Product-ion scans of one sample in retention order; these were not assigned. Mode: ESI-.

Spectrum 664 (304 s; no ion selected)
564.3104 100
550.3284 43
646.6476 33
565.5352 15
606.8336 10
632.5012 10
552.5278 6
647.5836 5

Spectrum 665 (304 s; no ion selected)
564.4573 100
550.3998 57
565.3542 30
578.5839 26
646.5574 17
552.3338 14
566.5941 12
621.5000 8
593.8333 8
648.5248 7
551.5040 7
536.1667 6
580.5287 6
521.2500 6

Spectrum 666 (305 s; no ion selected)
564.4506 100
550.3676 89
551.2701 36
629.9182 24
575.5072 11
646.6413 9
538.5000 8
649.8345 8
565.5271 5
602.4167 4

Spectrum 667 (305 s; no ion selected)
564.3812 100
550.4413 83
565.4904 35
551.5855 35
672.3333 8
587.6667 7
573.1689 6
581.3343 6
541.4167 6
646.5121 5
593.4730 5
580.3333 5
515.5842 4

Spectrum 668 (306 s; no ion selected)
550.5938 100
564.3522 100
551.4180 25
556.0024 18
540.4883 11
646.7346 9
659.6671 8
592.6667 8
565.3475 7
649.5046 7
581.3333 7
648.7502 7
558.1680 6

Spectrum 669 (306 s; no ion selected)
564.4461 100
550.4696 67
565.4329 28
646.6003 17
595.6616 17
647.6706 8
667.3336 6
673.4167 5
620.5840 4

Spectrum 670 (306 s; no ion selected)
564.5772 100
550.4526 66
565.5021 16
566.8970 13
646.8359 9
551.3339 8
556.4171 7
676.1731 6

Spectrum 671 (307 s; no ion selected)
550.4523 100
564.4224 66
565.3805 57
691.4173 39
551.5767 16
566.6697 13
634.5013 10
632.7502 9
646.5009 8
621.0024 5

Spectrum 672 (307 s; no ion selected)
564.4402 100
550.4623 44
607.3778 26
565.5950 15
580.4172 10
592.6119 8
647.5032 6
551.5029 6
661.5839 5
595.0000 5

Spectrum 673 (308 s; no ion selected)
564.4349 100
551.5081 37
550.3782 33
646.6616 21
565.5428 21
647.6970 12
666.2512 11

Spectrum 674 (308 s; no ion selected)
564.4415 100
550.4369 47
565.4083 24
551.7443 17
536.6670 7
618.4463 7
621.8364 5

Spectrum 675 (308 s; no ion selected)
564.4294 100
550.3940 91
565.5563 23
646.5764 19
551.6006 15
645.4167 5

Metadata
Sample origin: Mus musculus
MS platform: TSQ Altis
Study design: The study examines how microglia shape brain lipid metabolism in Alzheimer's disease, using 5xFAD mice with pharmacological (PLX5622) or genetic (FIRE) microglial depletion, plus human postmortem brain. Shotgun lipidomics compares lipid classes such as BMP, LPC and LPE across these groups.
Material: cerebrum (brain)
Treatment: PLX5622 diet (microglial depletion)
This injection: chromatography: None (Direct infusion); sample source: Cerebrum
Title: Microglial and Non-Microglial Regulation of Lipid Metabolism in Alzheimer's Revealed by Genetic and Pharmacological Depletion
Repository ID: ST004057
